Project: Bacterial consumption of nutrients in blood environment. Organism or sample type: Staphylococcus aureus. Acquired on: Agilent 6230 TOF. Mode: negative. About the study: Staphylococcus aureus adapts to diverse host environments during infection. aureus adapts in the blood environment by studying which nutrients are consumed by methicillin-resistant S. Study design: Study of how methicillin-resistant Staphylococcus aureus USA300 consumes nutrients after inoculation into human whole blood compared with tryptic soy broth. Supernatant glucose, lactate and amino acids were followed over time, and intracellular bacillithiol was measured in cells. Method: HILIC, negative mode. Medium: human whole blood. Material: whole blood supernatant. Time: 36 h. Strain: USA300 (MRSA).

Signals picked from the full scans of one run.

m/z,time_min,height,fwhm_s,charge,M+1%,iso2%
595.272,1.97,1.5e4,9,-,-,-
360.055,1.97,1.4e4,6,-,-,-
223.044,1.97,1.4e4,10,-,-,-
161.006,1.97,1.4e4,23,-,-,-
507.235,1.97,1.3e4,7,-,-,-
682.337,1.97,1.1e4,13,-,-,-
765.210,1.97,1.0e4,9,-,-,-
406.105,1.97,9.9e3,4,-,-,-
161.042,1.97,9.4e3,8,-,-,-
635.291,1.97,8.6e3,6,-,-,-
225.024,1.97,8.0e3,17,-,-,-
75.008,1.97,7.4e3,10,-,-,-
525.169,1.97,7.1e3,9,-,-,-
885.166,1.97,6.5e3,5,-,-,-
619.286,1.99,2.7e4,5,-,-,-
287.051,1.99,2.2e4,10,-,-,-
601.210,1.99,2.0e4,10,1,35,-
580.910,1.99,1.2e4,5,3,127,-
271.058,1.99,1.1e4,8,-,-,-
597.296,1.99,1.0e4,4,-,-,-
694.266,1.99,8.9e3,7,-,-,-
245.039,1.99,8.3e3,8,-,-,-
132.028,1.99,8.0e3,10,-,-,-
232.043,1.99,7.4e3,6,-,-,-
327.085,1.99,7.3e3,6,-,-,-
697.309,1.99,6.6e3,7,-,-,-
496.166,1.99,6.6e3,5,-,-,-
537.896,2.01,3.9e4,6,-,-,-
635.873,2.01,2.9e4,5,-,-,-
657.855,2.01,2.3e4,6,-,-,-
461.216,2.01,2.3e4,19,-,-,-
755.831,2.01,2.1e4,4,-,-,-
361.121,2.01,1.2e4,46,-,-,-
291.029,2.01,1.1e4,17,-,-,-
311.004,2.01,9.0e3,27,-,-,-
455.114,2.01,6.9e3,6,-,-,-
439.919,2.02,3.1e4,7,-,-,-
515.915,2.02,2.0e4,6,-,-,-
323.021,2.02,1.9e4,22,-,-,-
453.035,2.02,1.4e4,11,-,-,-
782.869,2.02,1.2e4,5,-,-,-
559.877,2.02,1.2e4,4,-,-,-
475.226,2.02,1.2e4,8,-,-,-
487.128,2.02,1.2e4,7,-,-,-
433.184,2.02,8.7e3,18,-,-,-
532.252,2.02,8.1e3,11,-,-,-
461.910,2.02,7.1e3,5,-,-,-
419.940,2.02,6.8e3,12,-,-,-
319.960,2.04,3.1e4,15,-,-,-
287.996,2.04,3.1e4,21,-,-,-
341.945,2.04,2.7e4,16,-,-,-
447.203,2.04,2.2e4,20,-,-,-
260.044,2.04,1.4e4,6,-,-,-
542.955,2.04,1.3e4,12,-,-,-
439.016,2.04,9.9e3,11,-,-,-
664.912,2.04,7.6e3,12,-,-,-
298.030,2.04,6.5e3,8,-,-,-
544.964,2.04,6.5e3,7,-,-,-
564.933,2.06,3.0e4,14,-,-,-
583.268,2.06,2.3e4,13,1,34,-
787.926,2.06,1.7e4,12,-,-,-
189.006,2.06,8.5e3,6,-,-,-
667.966,2.07,4.0e4,10,-,-,-
569.253,2.07,3.4e4,15,1,40,20
466.957,2.07,2.5e4,12,-,-,-
555.237,2.07,2.3e4,12,1,39,-
222.982,2.07,1.7e4,11,-,-,-
368.981,2.07,1.6e4,12,-,-,-
669.966,2.07,8.1e3,6,-,-,-
597.028,2.09,3.2e4,7,1,17,29
695.003,2.09,2.9e4,8,-,-,-
569.989,2.09,2.6e4,9,-,-,-
591.971,2.09,2.5e4,10,-,-,-
271.006,2.09,2.4e4,12,-,-,-
126.003,2.09,2.3e4,11,-,-,-
792.981,2.09,1.9e4,9,-,-,-
223.986,2.09,1.9e4,11,-,-,-
436.180,2.09,1.7e4,14,-,-,-
716.984,2.09,1.6e4,7,-,-,-
912.942,2.09,1.6e4,10,-,-,-
619.007,2.09,1.6e4,8,-,-,-
382.091,2.09,1.4e4,10,-,-,-
939.978,2.09,1.3e4,7,-,-,-
722.041,2.09,1.3e4,5,-,-,-
475.217,2.09,1.2e4,8,-,-,-
917.998,2.09,1.2e4,6,-,-,-
206.035,2.09,1.2e4,32,-,-,-
841.999,2.09,1.2e4,7,-,-,-
368.077,2.09,9.8e3,13,-,-,-
847.053,2.09,9.1e3,4,-,-,-
836.948,2.09,8.2e3,7,-,-,-
541.220,2.09,8.2e3,4,-,-,-
697.000,2.09,7.7e3,5,-,-,-
347.998,2.09,7.5e3,9,-,-,-
1064.994,2.09,7.3e3,5,-,-,-
413.071,2.09,6.9e3,10,-,-,-
961.963,2.09,6.8e3,6,-,-,-
521.029,2.09,6.6e3,5,-,-,-
820.018,2.11,2.3e4,7,1,32,28
493.995,2.11,2.3e4,8,-,-,-
814.963,2.11,1.7e4,8,-,-,-
499.053,2.11,1.6e4,6,-,-,-
364.062,2.11,1.5e4,6,-,-,-
334.053,2.11,1.3e4,10,-,-,-
945.033,2.11,9.9e3,5,-,-,-
613.956,2.11,7.4e3,7,-,-,-
1092.044,2.11,7.3e3,44,-,-,-
1015.992,2.11,7.1e3,10,-,-,-
689.948,2.12,2.5e4,11,-,-,-
450.193,2.12,1.9e4,13,-,-,-
276.040,2.12,1.9e4,9,-,-,-
1037.979,2.12,1.5e4,11,-,-,-
422.162,2.12,7.3e3,9,-,-,-
220.957,2.12,6.6e3,8,-,-,-
1026.969,2.12,6.6e3,15,-,-,-
449.186,2.14,2.5e4,12,-,-,-
450.195,2.14,1.5e4,13,-,-,-
319.053,2.14,1.4e4,13,-,-,-
515.026,2.14,1.2e4,8,-,-,-
321.029,2.14,9.6e3,7,-,-,-
613.008,2.14,8.2e3,6,-,-,-
711.929,2.14,8.1e3,8,-,-,-
298.027,2.14,7.8e3,10,-,-,-
499.242,2.14,7.8e3,19,-,-,-
232.936,2.14,7.3e3,9,-,-,-
488.956,2.14,7.2e3,8,-,-,-
934.929,2.14,6.7e3,6,-,-,-
187.004,2.16,2.5e4,14,-,-,-
151.025,2.16,2.1e4,11,-,-,-
243.966,2.16,2.1e4,16,-,-,-
521.220,2.16,2.0e4,10,-,-,-
294.024,2.16,1.8e4,4,-,-,-
303.052,2.16,1.3e4,15,-,-,-
189.002,2.16,1.2e4,10,-,-,-
411.994,2.16,1.1e4,5,-,-,-
333.066,2.16,1.0e4,6,-,-,-
907.889,2.16,8.7e3,11,-,-,-
809.909,2.16,8.6e3,10,-,-,-
639.311,2.16,7.2e3,12,-,-,-
487.989,2.17,2.6e4,10,-,-,-
347.079,2.17,1.9e4,9,-,-,-
230.013,2.17,1.4e4,10,-,-,-
339.034,2.17,1.2e4,19,-,-,-
586.917,2.17,1.2e4,12,-,-,-
485.223,2.17,9.6e3,15,-,-,-
252.020,2.17,7.8e3,17,-,-,-
509.973,2.17,7.6e3,6,-,-,-
610.312,2.17,7.6e3,15,-,-,-
380.061,2.17,6.8e3,8,-,-,-
331.082,2.17,6.4e3,5,-,-,-
519.256,2.19,2.7e4,18,1,35,-
684.892,2.19,1.6e4,9,-,-,-
424.064,2.19,1.3e4,6,-,-,-
607.947,2.19,1.2e4,8,-,-,-
214.017,2.19,9.0e3,22,-,-,-
171.060,2.19,8.7e3,8,-,-,-
116.958,2.19,8.2e3,18,-,-,-
705.926,2.19,7.9e3,5,-,-,-
642.287,2.19,7.1e3,15,-,-,-
515.237,2.19,7.0e3,9,-,-,-
880.853,2.19,6.8e3,5,-,-,-
537.895,2.21,3.8e4,11,-,-,-
460.951,2.21,3.7e4,10,-,-,-
363.079,2.21,2.1e4,7,-,-,-
256.031,2.21,1.6e4,14,-,-,-
363.972,2.21,1.5e4,14,-,-,-
489.209,2.21,1.4e4,15,-,-,-
337.027,2.21,1.3e4,12,-,-,-
181.041,2.21,1.2e4,16,-,-,-
482.934,2.21,1.2e4,9,-,-,-
377.069,2.21,1.1e4,9,-,-,-
354.009,2.21,1.1e4,10,-,-,-
461.910,2.21,1.0e4,7,-,-,-
559.247,2.21,9.3e3,8,-,-,-
84.976,2.21,8.6e3,114,-,-,-
387.073,2.21,8.2e3,11,-,-,-
279.020,2.21,7.2e3,8,-,-,-
325.010,2.21,6.7e3,7,-,-,-
580.909,2.22,3.0e4,8,-,-,-
657.855,2.22,2.3e4,11,-,-,-
635.873,2.22,1.5e4,9,-,-,-
373.070,2.22,1.1e4,24,-,-,-
343.020,2.22,9.6e3,24,-,-,-
641.315,2.22,7.6e3,11,-,-,-
700.871,2.22,7.3e3,4,-,-,-
755.832,2.24,1.6e4,10,-,-,-
249.965,2.24,1.5e4,72,-,-,-
559.878,2.24,1.5e4,14,-,-,-
364.122,2.24,1.1e4,12,-,-,-
163.025,2.24,9.8e3,24,-,-,-
777.814,2.24,9.3e3,8,-,-,-
110.975,2.24,9.2e3,7,-,-,-
678.889,2.24,9.1e3,7,-,-,-
679.836,2.24,8.7e3,8,-,-,-
418.069,2.24,8.1e3,12,-,-,-
537.069,2.24,7.7e3,7,-,-,-
351.053,2.24,7.0e3,7,-,-,-
427.094,2.24,6.6e3,5,-,-,-
258.998,2.24,6.6e3,10,-,-,-
263.017,2.26,2.4e4,18,-,-,-
289.008,2.26,1.5e4,15,-,-,-
426.126,2.26,1.2e4,11,-,-,-
654.332,2.26,1.2e4,13,-,-,-
308.996,2.26,9.7e3,13,-,-,-
653.306,2.26,7.0e3,8,-,-,-
875.791,2.26,6.8e3,5,-,-,-
503.192,2.27,1.8e4,9,-,-,-
640.318,2.27,1.6e4,15,-,-,-
381.045,2.27,1.3e4,8,-,-,-
125.928,2.27,1.2e4,154,-,-,-
626.302,2.27,1.1e4,22,-,-,-
451.183,2.27,9.9e3,11,-,-,-
381.103,2.27,9.2e3,17,-,-,-
479.023,2.27,9.1e3,7,-,-,-
243.970,2.27,8.8e3,5,-,-,-
468.153,2.27,7.3e3,6,-,-,-
383.088,2.27,7.1e3,10,-,-,-
668.341,2.27,6.9e3,6,-,-,-
441.103,2.29,1.5e4,12,-,-,-
536.232,2.29,1.0e4,10,-,-,-
655.312,2.29,1.0e4,8,-,-,-
669.321,2.29,8.0e3,9,-,-,-
156.924,2.29,7.6e3,13,-,-,-
285.052,2.29,7.2e3,12,-,-,-
464.313,2.31,3.4e4,9,1,28,-
136.881,2.31,1.6e4,13,-,-,-
517.217,2.31,1.3e4,20,-,-,-
361.019,2.31,1.2e4,28,-,-,-
180.043,2.31,1.0e4,15,-,-,-
456.110,2.31,7.3e3,6,-,-,-
562.289,2.32,4.0e4,9,1,34,-
521.228,2.32,3.4e4,19,-,-,-
225.058,2.32,3.0e4,9,-,-,-
242.049,2.32,1.8e4,22,-,-,-
252.909,2.32,1.4e4,14,-,-,-
312.054,2.32,1.2e4,4,-,-,-
250.058,2.32,1.1e4,11,-,-,-
196.034,2.32,1.1e4,8,-,-,-
305.053,2.32,9.7e3,8,-,-,-
371.040,2.32,9.5e3,16,-,-,-
472.142,2.32,8.9e3,11,-,-,-
407.126,2.32,8.7e3,9,-,-,-
373.063,2.32,8.4e3,20,-,-,-
780.226,2.32,7.8e3,6,-,-,-
660.271,2.32,7.1e3,8,-,-,-
303.030,2.32,7.0e3,5,-,-,-
584.272,2.32,6.8e3,5,-,-,-
523.222,2.32,6.6e3,12,-,-,-
304.993,2.34,1.7e4,9,-,-,-
238.072,2.34,1.6e4,14,-,-,-
336.065,2.34,1.5e4,10,-,-,-
223.039,2.34,9.2e3,7,-,-,-
161.002,2.34,9.2e3,9,-,-,-
758.246,2.34,8.4e3,6,-,-,-
252.034,2.34,7.9e3,8,-,-,-
174.004,2.34,7.5e3,13,-,-,-
92.927,2.34,7.1e3,11,-,-,-
165.034,2.36,3.5e4,18,-,-,-
560.272,2.36,2.5e4,7,1,36,-
462.297,2.36,2.0e4,9,1,40,-
670.307,2.36,1.0e4,15,-,-,-
564.267,2.36,1.0e4,18,-,-,-
602.259,2.36,9.6e3,20,-,-,-
671.131,2.36,9.1e3,6,-,-,-
115.920,2.36,6.7e3,21,-,-,-
197.806,2.37,4.0e4,20,-,-,-
133.951,2.37,3.5e4,123,-,-,-
195.809,2.37,3.4e4,21,-,-,-
192.944,2.37,2.6e4,19,-,-,-
453.193,2.37,2.4e4,9,1,30,-
442.088,2.37,2.4e4,14,-,-,-
199.803,2.37,2.1e4,19,-,-,-
282.972,2.37,2.0e4,22,-,-,-
452.110,2.37,1.3e4,22,-,-,-
571.128,2.37,1.2e4,11,-,-,-
769.110,2.37,1.1e4,10,-,-,-
388.068,2.37,1.0e4,21,-,-,-
141.922,2.37,9.5e3,184,-,-,-
1065.930,2.37,9.2e3,28,-,-,-
616.278,2.37,9.1e3,12,-,-,-
765.375,2.37,6.7e3,10,-,-,-
284.970,2.39,1.2e4,43,-,-,-
571.142,2.39,1.1e4,8,-,-,-
235.992,2.39,7.8e3,39,-,-,-
649.150,2.39,6.6e3,7,-,-,-
498.301,2.41,1.0e4,17,-,-,-
243.020,2.41,1.0e4,7,-,-,-
555.306,2.42,1.9e4,11,-,-,-
195.935,2.42,1.3e4,25,-,-,-
291.037,2.42,7.9e3,8,-,-,-
970.128,2.42,7.5e3,4,-,-,-
436.281,2.44,3.2e4,9,-,-,-
165.027,2.44,2.9e4,4,-,-,-
535.243,2.44,2.8e4,4,-,-,-
254.982,2.44,2.7e4,53,-,-,-
210.041,2.44,2.6e4,17,-,-,-
541.289,2.44,2.3e4,11,-,-,-
178.841,2.44,1.8e4,155,-,-,-
597.153,2.44,1.4e4,16,-,-,-
730.216,2.44,1.2e4,8,-,-,-
632.242,2.44,1.1e4,9,-,-,-
850.171,2.44,1.1e4,7,-,-,-
537.246,2.44,1.1e4,9,-,-,-
220.947,2.44,1.0e4,17,-,-,-
622.257,2.44,9.7e3,13,-,-,-
752.196,2.44,8.8e3,6,-,-,-
325.016,2.44,8.4e3,7,-,-,-
431.204,2.44,7.8e3,6,-,-,-
189.009,2.44,7.4e3,8,-,-,-
175.018,2.44,6.5e3,20,-,-,-
500.275,2.46,3.8e4,11,-,-,-
497.189,2.46,1.7e4,60,-,-,-
696.233,2.46,1.5e4,12,-,-,-
171.058,2.46,1.2e4,21,-,-,-
536.237,2.46,1.2e4,20,-,-,-
232.934,2.46,1.0e4,15,-,-,-
530.229,2.46,8.5e3,13,-,-,-
445.216,2.46,7.0e3,8,-,-,-
565.272,2.46,6.7e3,12,-,-,-
308.020,2.47,2.7e4,15,-,-,-
263.014,2.47,1.9e4,18,-,-,-
110.976,2.47,1.3e4,61,-,-,-
501.272,2.47,1.3e4,10,-,-,-
816.189,2.47,1.3e4,11,-,-,-
758.488,2.47,1.2e4,23,-,-,-
236.091,2.47,1.1e4,27,-,-,-
252.913,2.47,1.1e4,15,-,-,-
992.171,2.47,9.6e3,9,-,-,-
183.003,2.47,9.5e3,28,-,-,-
470.151,2.47,8.8e3,20,-,-,-
718.214,2.47,8.4e3,7,-,-,-
916.176,2.47,6.8e3,6,-,-,-
573.063,2.47,6.6e3,8,-,-,-
391.104,2.49,3.4e4,12,-,-,-
239.948,2.49,3.2e4,9,-,-,-
417.073,2.49,3.0e4,116,-,-,-
475.226,2.49,2.6e4,9,-,-,-
182.031,2.49,2.3e4,17,-,-,-
794.206,2.49,2.1e4,11,-,-,-
517.201,2.49,2.0e4,8,1,44,-
774.238,2.49,2.0e4,11,-,-,-
393.105,2.49,2.0e4,17,-,-,-
461.210,2.49,1.7e4,17,-,-,-
914.166,2.49,1.6e4,10,-,-,-
894.196,2.49,1.6e4,10,-,-,-
667.314,2.49,1.5e4,11,-,-,-
317.026,2.49,1.5e4,38,-,-,-
773.505,2.49,1.4e4,22,-,-,-
676.261,2.49,1.4e4,11,-,-,-
796.220,2.49,1.4e4,11,-,-,-
455.121,2.49,1.3e4,83,-,-,-
1014.152,2.49,1.2e4,11,-,-,-
161.006,2.49,1.1e4,19,-,-,-
531.228,2.49,1.1e4,35,-,-,-
203.963,2.49,9.8e3,10,-,-,-
1132.100,2.49,9.8e3,9,-,-,-
698.249,2.49,9.8e3,10,-,-,-
1112.128,2.49,9.8e3,10,-,-,-
531.115,2.49,9.7e3,28,-,-,-
323.164,2.49,8.2e3,56,-,-,-
261.029,2.49,8.1e3,8,-,-,-
248.036,2.49,7.8e3,12,-,-,-
330.962,2.49,7.6e3,10,-,-,-
453.109,2.51,4.0e4,12,1,28,-
473.121,2.51,3.6e4,24,1,29,-
522.315,2.51,3.4e4,7,-,-,-
250.972,2.51,3.2e4,29,-,-,-
212.954,2.51,3.0e4,7,-,-,-
268.984,2.51,2.9e4,54,-,-,-
786.520,2.51,2.7e4,22,1,45,-
307.008,2.51,2.7e4,55,-,-,-
352.891,2.51,2.3e4,28,-,-,-
499.165,2.51,2.3e4,26,1,41,-
309.998,2.51,2.1e4,34,-,-,-
326.031,2.51,2.1e4,97,-,-,-
489.240,2.51,2.1e4,5,-,-,-
334.886,2.51,2.0e4,28,-,-,-
502.157,2.51,1.9e4,18,-,-,-
253.001,2.51,1.8e4,28,-,-,-
799.531,2.51,1.8e4,23,1,56,-
88.988,2.51,1.7e4,16,-,-,-
545.139,2.51,1.7e4,26,-,-,-
363.121,2.51,1.7e4,31,-,-,-
272.924,2.51,1.6e4,16,-,-,-
479.181,2.51,1.5e4,9,-,-,-
180.032,2.51,1.4e4,24,-,-,-
263.998,2.51,1.4e4,19,-,-,-
1012.140,2.51,1.3e4,12,-,-,-
535.110,2.51,1.3e4,13,-,-,-
681.325,2.51,1.2e4,14,1,57,-
309.161,2.51,1.1e4,29,-,-,-
401.124,2.51,1.1e4,7,-,-,-
465.177,2.51,1.1e4,9,-,-,-
353.208,2.51,1.0e4,27,-,-,-
892.182,2.51,1.0e4,9,-,-,-
265.032,2.51,9.6e3,45,-,-,-
241.941,2.51,8.8e3,8,-,-,-
367.105,2.51,8.8e3,48,-,-,-
561.152,2.51,8.8e3,6,-,-,-
582.283,2.51,8.8e3,4,-,-,-
